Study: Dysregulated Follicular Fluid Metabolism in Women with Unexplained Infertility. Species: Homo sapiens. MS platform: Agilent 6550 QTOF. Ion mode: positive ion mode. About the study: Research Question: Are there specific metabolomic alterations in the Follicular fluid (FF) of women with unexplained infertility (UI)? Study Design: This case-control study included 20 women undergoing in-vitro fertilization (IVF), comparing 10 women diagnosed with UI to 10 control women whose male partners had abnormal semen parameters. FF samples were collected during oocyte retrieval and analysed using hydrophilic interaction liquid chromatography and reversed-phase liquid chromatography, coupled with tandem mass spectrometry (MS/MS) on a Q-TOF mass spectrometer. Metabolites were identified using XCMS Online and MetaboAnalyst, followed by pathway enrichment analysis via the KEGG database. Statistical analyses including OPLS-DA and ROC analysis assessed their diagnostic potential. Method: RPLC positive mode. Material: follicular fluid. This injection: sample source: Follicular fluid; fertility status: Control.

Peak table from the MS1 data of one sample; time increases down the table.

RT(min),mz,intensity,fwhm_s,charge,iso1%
11.81,866.8211,1.6e3,10,-,-
11.81,934.8497,1.4e3,13,-,-
11.81,643.5395,1.3e3,27,-,-
11.81,847.6762,1.3e3,12,-,-
11.81,550.5877,1.3e3,25,-,-
11.81,667.5380,1.2e3,12,-,-
11.85,846.7472,1.1e4,16,1,58
11.85,695.5686,1.0e4,51,1,57
11.85,690.6122,9.1e3,65,-,-
11.85,870.7477,8.9e3,16,1,62
11.85,573.4831,4.3e3,15,1,33
11.85,920.7631,3.2e3,16,1,60
11.85,823.7507,2.6e3,19,-,-
11.85,305.2454,2.4e3,19,-,-
11.85,632.6269,2.0e3,16,-,-
11.85,942.8059,2.0e3,13,1,66
11.85,597.4817,1.6e3,16,-,-
11.85,664.5961,1.6e3,19,-,-
11.85,493.4001,1.2e3,16,-,-
11.91,950.8088,1.1e4,28,1,65
11.91,775.6445,1.0e4,38,-,-
11.91,549.4827,8.9e3,19,1,39
11.91,863.6821,5.6e3,15,-,-
11.91,948.7940,5.2e3,21,1,64
11.91,912.7944,5.1e3,28,1,67
11.91,552.6028,4.8e3,19,1,37
11.91,523.4667,3.6e3,19,1,37
11.91,974.8084,1.9e3,25,-,-
11.91,775.8320,1.9e3,13,-,-
11.91,563.4986,1.8e3,12,-,-
11.91,537.4828,1.8e3,18,-,-
11.91,381.3482,1.7e3,25,-,-
11.91,898.6608,1.7e3,45,-,-
11.91,306.2766,1.6e3,18,-,-
11.95,365.3171,1.1e4,38,1,31
11.95,308.2921,4.5e3,31,-,-
11.95,566.6178,3.8e3,18,-,-
11.95,833.7489,3.3e3,15,-,-
11.95,361.2712,3.1e3,28,-,-
11.95,929.7492,2.1e3,13,-,-
11.95,339.2868,2.0e3,19,-,-
11.95,187.1464,1.8e3,31,-,-
11.95,213.1622,1.7e3,19,-,-
11.95,740.5167,1.6e3,15,-,-
11.95,337.2711,1.5e3,13,-,-
11.95,766.5291,1.3e3,28,-,-
11.95,625.5131,1.3e3,13,-,-
12.01,580.6339,1.2e4,19,1,43
12.01,916.8239,1.2e4,29,1,54
12.01,147.1157,9.4e3,41,-,-
12.01,105.0690,8.4e3,44,-,-
12.01,914.8084,7.2e3,31,1,59
12.01,135.1158,6.6e3,41,-,-
12.01,594.6496,4.2e3,16,-,-
12.01,976.8230,4.0e3,31,1,54
12.01,910.7792,3.8e3,31,1,88
12.01,776.6373,3.2e3,28,-,-
12.01,128.0610,3.2e3,58,-,-
12.01,285.2553,3.2e3,34,-,-
12.01,269.2243,3.2e3,19,-,-
12.01,109.1005,3.1e3,58,-,-
12.01,145.0999,3.1e3,44,-,-
12.01,732.7910,2.8e3,16,-,-
12.01,159.1156,2.8e3,41,-,-
12.01,627.5286,2.7e3,25,1,56
12.01,117.0691,2.7e3,44,-,-
12.01,697.5809,2.6e3,47,-,-
12.01,245.2243,2.5e3,34,-,-
12.01,299.2709,2.5e3,38,-,-
12.01,931.7647,2.4e3,21,-,-
12.01,383.3633,2.1e3,25,-,-
12.01,619.5388,2.0e3,12,-,-
12.01,121.1004,1.9e3,41,-,-
12.06,161.1310,1.1e4,41,1,17
12.06,623.5700,1.1e4,32,1,43
12.06,243.2088,9.5e3,38,1,20
12.06,429.3690,9.4e3,65,-,-
12.06,257.2244,7.7e3,41,1,22
12.06,622.6807,6.3e3,16,-,-
12.06,119.0848,6.3e3,61,-,-
12.06,115.0535,5.9e3,51,-,-
12.06,203.1779,5.8e3,41,-,-
12.06,259.2399,5.5e3,41,-,-
12.06,215.1775,5.3e3,41,-,-
12.06,287.2711,5.2e3,41,-,-
12.06,229.1935,5.1e3,38,-,-
12.06,978.8394,5.1e3,25,1,59
12.06,317.2423,5.0e3,90,-,-
12.06,233.2246,4.7e3,41,-,-
12.06,149.1311,4.5e3,44,-,-
12.06,273.2555,4.3e3,41,-,-
12.06,201.1624,3.8e3,38,-,-
12.06,313.2845,3.7e3,44,-,-
12.06,133.1002,3.3e3,44,-,-
12.06,217.1933,3.2e3,38,-,-
12.06,631.5601,2.9e3,13,-,-
12.06,219.2091,2.8e3,41,-,-
12.06,737.6893,2.8e3,15,-,-
12.06,940.8216,2.6e3,25,-,-
12.06,942.8363,2.5e3,15,1,67
12.06,271.2400,2.5e3,34,-,-
12.06,247.2402,2.4e3,44,-,-
12.06,163.1470,2.3e3,31,-,-
12.06,933.7813,2.3e3,12,-,-
12.06,397.3791,2.3e3,16,-,-
12.06,401.3745,2.3e3,25,-,-
12.06,935.7971,2.1e3,16,1,88
12.06,937.8090,2.1e3,16,1,94
12.06,332.2272,1.8e3,12,-,-
12.06,205.1933,1.8e3,28,-,-
12.06,173.1312,1.6e3,34,-,-
12.06,301.2865,1.6e3,19,-,-
12.11,918.8383,9.8e3,25,1,58
12.11,984.8861,8.2e3,22,1,55
12.11,175.1467,7.4e3,41,-,-
12.11,760.8236,6.7e3,12,1,45
12.11,980.8550,6.7e3,25,1,63
12.11,982.8696,6.3e3,23,1,58
12.11,892.6724,6.3e3,41,1,57
12.11,650.7120,5.6e3,19,1,48
12.11,189.1623,5.2e3,38,-,-
12.11,636.6959,3.5e3,15,-,-
12.11,944.8528,3.5e3,15,1,48
12.11,131.0843,2.7e3,31,-,-
12.11,795.6647,2.4e3,38,-,-
12.11,946.8685,2.3e3,12,-,-
12.11,255.2084,1.9e3,31,-,-
12.11,124.9990,1.7e3,28,-,-
12.17,774.8721,1.2e4,12,1,52
12.17,868.6714,1.1e4,41,1,50
12.17,960.8853,1.1e4,19,1,53
12.17,986.9052,8.6e3,26,1,58
12.17,664.7272,7.2e3,19,1,50
12.17,482.5249,2.8e3,12,-,-
12.17,678.7428,2.2e3,13,-,-
12.22,692.7586,7.9e3,20,1,54
12.22,510.5561,6.6e3,23,1,37
12.22,988.9183,5.7e3,23,1,50
12.22,706.7751,2.8e3,16,-,-
12.26,870.6889,1.1e4,46,1,55
12.26,807.6273,7.0e3,82,-,-
12.26,538.5857,6.1e3,23,1,39
12.26,894.6869,5.0e3,42,1,55
12.26,734.8051,3.4e3,16,-,-
12.26,896.7011,3.3e3,48,1,56
12.26,504.5092,2.2e3,42,-,-
12.26,762.8327,1.7e3,13,-,-
12.33,930.7250,3.5e3,40,1,61
12.33,748.8219,3.3e3,13,-,-
12.33,920.7028,2.3e3,32,-,-
12.33,833.1534,2.2e3,36,-,-
12.37,704.6273,6.6e3,53,1,53
12.37,776.8523,3.4e3,14,-,-
12.37,522.5565,2.2e3,56,-,-
12.44,742.6249,8.1e3,271,-,-
12.44,716.6253,7.2e3,107,1,60
12.44,898.7187,4.6e3,60,1,58
12.44,872.6997,4.5e3,63,1,54
12.44,691.6157,4.4e3,68,-,-
12.44,393.2833,3.2e3,52,-,-
12.44,932.7427,2.5e3,36,-,-
12.50,284.2926,8.0e3,115,1,28
12.50,883.7285,6.4e3,43,-,-
12.50,821.6424,5.8e3,59,-,-
12.50,964.8956,5.7e3,27,1,69
12.50,743.6413,4.6e3,91,-,-
12.50,480.5099,3.8e3,67,-,-
12.50,701.5621,2.9e3,287,-,-
12.50,398.2380,2.6e3,36,-,-
12.50,232.0737,2.5e3,280,-,-
12.50,928.7088,2.2e3,33,-,-
12.54,508.5408,6.1e3,71,1,43
12.54,536.5718,4.7e3,71,-,-
12.54,286.1416,4.0e3,77,-,-
12.54,531.4953,3.8e3,29,2,70
12.54,250.0843,2.5e3,59,-,-
12.54,322.3147,1.9e3,23,-,-
12.60,849.6725,7.1e3,43,-,-
12.60,256.2611,4.3e3,263,-,-
12.60,466.5303,2.1e3,47,-,-
12.60,303.3032,1.8e3,29,-,-
12.66,823.6584,1.1e4,54,-,-
12.66,430.3761,4.0e3,119,-,-
12.66,756.5487,2.8e3,52,-,-
12.70,780.5464,8.8e3,65,1,45
12.70,884.7425,5.8e3,73,1,48
12.70,832.5777,5.3e3,77,1,61
12.70,804.5465,4.2e3,70,1,47
12.70,525.3699,2.8e3,239,-,-
12.70,830.5613,2.1e3,27,-,-
12.77,494.5615,7.7e3,97,1,42
12.77,301.1386,5.5e3,257,-,-
12.77,881.6188,2.6e3,27,-,-
12.77,828.5462,2.0e3,20,-,-
12.82,670.6319,4.5e3,254,1,55
12.82,662.5659,4.4e3,142,1,52
12.82,867.6012,3.4e3,40,-,-
12.82,682.3579,3.2e3,62,-,-
12.82,891.6094,2.9e3,36,-,-
12.82,844.7251,2.7e3,75,-,-
12.82,910.7731,2.7e3,239,-,-
12.82,869.6060,1.9e3,16,-,-
12.86,592.4543,4.3e3,161,-,-
12.86,945.5600,2.3e3,31,-,-
12.86,955.5913,1.9e3,25,-,-
12.93,522.5927,8.8e3,275,1,39
12.93,664.5827,6.7e3,132,1,50
12.93,951.5762,4.9e3,45,1,58
12.93,360.2874,4.7e3,80,-,-
12.93,432.2353,4.2e3,101,-,-
12.93,887.6023,3.6e3,61,1,57
12.93,732.5479,2.2e3,265,-,-
12.93,283.1731,2.0e3,21,-,-
12.99,640.5819,7.5e3,129,1,44
12.99,638.5666,6.3e3,103,1,43
12.99,531.4020,3.1e3,268,-,-
12.99,518.3183,2.9e3,227,-,-
12.99,587.5425,2.9e3,250,-,-
12.99,150.0255,2.5e3,177,-,-
12.99,352.3184,2.3e3,44,-,-
12.99,959.8743,1.9e3,32,-,-
13.04,351.2038,6.4e3,269,-,-
13.04,163.0376,2.6e3,286,-,-
13.04,887.7804,1.9e3,70,-,-
13.11,415.2083,6.4e3,268,-,-
13.11,288.2872,3.5e3,128,-,-
13.11,871.6232,3.1e3,75,-,-
13.11,546.3506,2.1e3,69,-,-
13.17,600.5147,6.3e3,259,-,-
13.17,108.0565,2.8e3,87,-,-
13.17,873.6333,2.6e3,59,-,-
13.17,913.7902,2.4e3,222,-,-
13.17,395.3594,2.3e3,222,-,-
13.17,530.3436,2.0e3,26,-,-
13.23,205.0844,3.7e3,275,-,-
13.23,559.5130,3.0e3,247,-,-
13.23,416.2182,2.0e3,220,-,-
13.29,280.1603,2.3e3,259,-,-
13.36,713.6429,7.5e3,242,-,-
13.36,954.6611,2.6e3,54,-,-
13.36,286.2139,2.4e3,81,-,-
13.36,702.5632,2.3e3,53,-,-
13.42,121.0281,4.6e3,274,-,-
13.42,406.2768,3.5e3,261,-,-
13.42,952.6562,2.5e3,30,-,-
13.42,915.8103,2.5e3,216,-,-
13.42,551.4998,2.2e3,206,-,-
13.49,629.5502,5.1e3,249,-,-
13.49,447.3430,3.4e3,261,-,-
13.55,413.2630,3.8e3,259,-,-
13.55,361.3230,1.9e3,48,-,-
13.55,554.4583,1.9e3,20,-,-
13.55,882.8286,1.8e3,33,-,-
13.62,305.1553,3.0e3,246,-,-
13.62,694.4893,2.9e3,222,-,-
13.62,217.1034,2.7e3,234,-,-
13.62,607.3865,2.6e3,245,-,-
13.62,381.3805,2.1e3,88,-,-
13.62,441.2952,2.0e3,124,-,-
13.62,629.4919,1.9e3,37,-,-
13.69,642.5956,6.4e3,239,1,43
13.69,675.6705,4.0e3,251,1,62
13.69,615.5701,3.1e3,246,-,-
13.69,642.5602,2.4e3,40,-,-
13.75,311.3112,4.0e3,284,-,-
13.75,294.1593,1.9e3,93,-,-
13.75,574.4251,1.8e3,25,-,-
13.83,628.5471,1.2e4,253,-,-
13.83,740.6703,1.1e4,237,-,-
13.83,366.3697,4.1e3,278,-,-
13.83,466.3771,2.3e3,215,-,-
13.83,626.5676,2.1e3,200,-,-
13.88,492.4007,8.9e3,251,-,-
13.88,392.2844,5.6e3,261,-,-
13.88,710.6268,3.0e3,227,-,-
13.88,919.8419,2.9e3,222,-,-
13.88,141.0304,2.1e3,170,-,-
13.88,988.9187,1.9e3,157,-,-
13.88,547.3968,1.8e3,98,-,-
13.96,360.3202,7.6e3,259,-,-
13.96,492.3127,6.3e3,251,-,-
13.96,165.0894,5.1e3,170,-,-
13.96,325.2182,5.0e3,257,-,-
13.96,730.6055,3.6e3,249,-,-
13.96,600.5486,3.6e3,243,-,-
13.96,976.8140,2.3e3,208,-,-
13.96,370.3818,1.7e3,38,-,-
14.02,672.5296,2.9e3,243,-,-
14.02,365.1027,2.5e3,206,-,-
14.02,462.2734,1.9e3,37,-,-
14.10,329.1557,2.2e3,146,-,-
14.10,620.4310,1.8e3,50,-,-
14.15,685.6120,8.4e3,245,-,-
14.15,284.2045,5.5e3,235,-,-
14.15,974.7970,1.9e3,155,-,-
14.24,866.7383,3.5e3,240,-,-
14.24,742.6719,2.3e3,144,-,-
14.30,383.3271,4.2e3,288,-,-
14.30,343.2568,2.4e3,206,-,-
14.30,504.3375,2.3e3,224,-,-
14.38,249.1831,8.2e3,245,-,-
14.38,526.4281,2.6e3,255,-,-
14.38,856.7216,2.5e3,147,-,-
14.38,938.8079,2.0e3,170,-,-
14.44,766.6853,3.7e3,237,-,-
14.44,648.3905,3.5e3,245,-,-
14.44,283.2795,2.9e3,293,-,-
14.44,164.9284,2.2e3,82,-,-
14.44,941.8183,2.1e3,130,-,-
14.44,532.4120,1.9e3,159,-,-
14.44,574.4243,1.9e3,165,-,-
14.52,297.2137,7.0e3,275,-,-
14.52,466.4046,3.8e3,249,-,-
14.52,670.5923,3.1e3,225,-,-
14.52,352.2309,2.8e3,223,-,-
14.52,909.8586,2.7e3,205,-,-
14.52,854.7308,2.5e3,192,-,-
14.58,434.2715,1.1e4,249,-,-
14.58,239.1471,3.5e3,261,-,-
14.58,450.3545,3.5e3,232,-,-
14.58,738.6538,2.4e3,187,-,-
14.58,702.5580,2.1e3,72,-,-
14.58,113.0586,2.1e3,100,-,-
14.66,664.4525,8.1e3,275,-,-
14.66,416.2819,2.9e3,232,-,-
14.66,746.5703,2.8e3,200,-,-
14.66,586.5345,2.6e3,229,-,-
14.66,355.2812,2.0e3,143,-,-
14.66,770.7058,2.0e3,63,-,-
14.72,130.1580,1.2e4,250,-,-
14.72,340.3495,8.0e3,278,-,-
14.72,312.3232,5.2e3,278,-,-
14.72,116.1063,4.4e3,235,-,-
14.72,826.7684,3.5e3,221,-,-
14.72,868.7476,2.5e3,217,-,-
14.72,781.7045,2.3e3,186,-,-
14.72,397.1807,2.3e3,130,-,-
14.72,250.0844,2.3e3,162,-,-
14.72,329.2376,2.1e3,156,-,-
14.72,867.7422,2.0e3,190,-,-
14.72,332.2795,1.9e3,39,-,-
14.72,652.6616,1.8e3,64,-,-
14.81,419.3121,1.0e4,265,1,35
14.81,772.6572,4.4e3,237,-,-
14.81,291.1639,4.2e3,202,-,-
14.81,372.2558,4.1e3,255,-,-
14.81,235.1311,4.0e3,251,-,-
14.81,686.5522,3.5e3,246,-,-
14.81,836.6871,2.4e3,156,-,-
14.81,944.8456,2.3e3,201,-,-
14.81,554.4582,2.2e3,178,-,-
14.81,475.2914,1.7e3,31,-,-
14.81,399.3539,1.7e3,68,-,-
14.86,662.4776,2.3e3,217,-,-
14.86,361.3237,2.1e3,72,-,-
14.86,105.0690,1.9e3,22,-,-
14.86,882.7583,1.9e3,57,-,-
14.86,965.9207,1.8e3,95,-,-
14.95,281.2929,5.3e3,251,-,-
14.95,920.8503,3.3e3,205,1,60
14.95,665.4560,2.6e3,272,-,-
14.95,658.5856,2.4e3,220,-,-
14.95,648.4612,2.2e3,180,-,-
15.01,743.6200,3.7e3,176,-,-
15.01,840.7832,3.2e3,217,-,-
15.01,438.3450,2.5e3,239,-,-
15.01,642.5588,2.3e3,48,-,-
15.01,493.3158,2.1e3,228,-,-
15.01,443.3318,2.0e3,99,-,-
15.01,472.4330,1.9e3,81,-,-
15.01,254.2459,1.8e3,34,-,-
15.09,722.5186,4.7e3,229,-,-
15.09,812.7525,2.9e3,224,-,-
15.09,327.2981,1.9e3,40,-,-
15.15,769.7044,5.2e3,237,-,-
15.15,700.5672,4.4e3,236,-,-
15.15,167.0690,3.8e3,253,-,-
15.15,715.5882,3.0e3,215,-,-
15.15,714.6444,2.7e3,230,-,-
15.15,658.5145,2.5e3,204,-,-
15.15,644.4968,2.2e3,219,-,-
15.15,600.4646,2.2e3,233,-,-
15.15,688.5690,2.1e3,134,-,-
15.15,706.4326,2.0e3,136,-,-
15.15,548.3585,1.6e3,34,-,-
15.24,782.7164,7.2e3,230,1,55
15.24,328.2289,6.2e3,245,-,-
15.24,798.6745,4.6e3,234,-,-
15.24,744.6275,4.2e3,210,-,-
15.24,195.1209,2.8e3,254,-,-
15.24,702.5805,2.3e3,139,-,-
15.24,951.9068,2.0e3,72,-,-
15.24,978.9324,1.9e3,130,-,-
15.29,321.3126,7.3e3,284,1,27
15.29,756.6297,6.7e3,229,-,-
15.29,327.2038,5.5e3,259,-,-
15.29,568.5690,3.5e3,246,-,-
15.38,881.8272,5.1e3,234,1,39
15.38,546.3951,3.9e3,249,-,-
15.38,922.8689,2.7e3,191,-,-
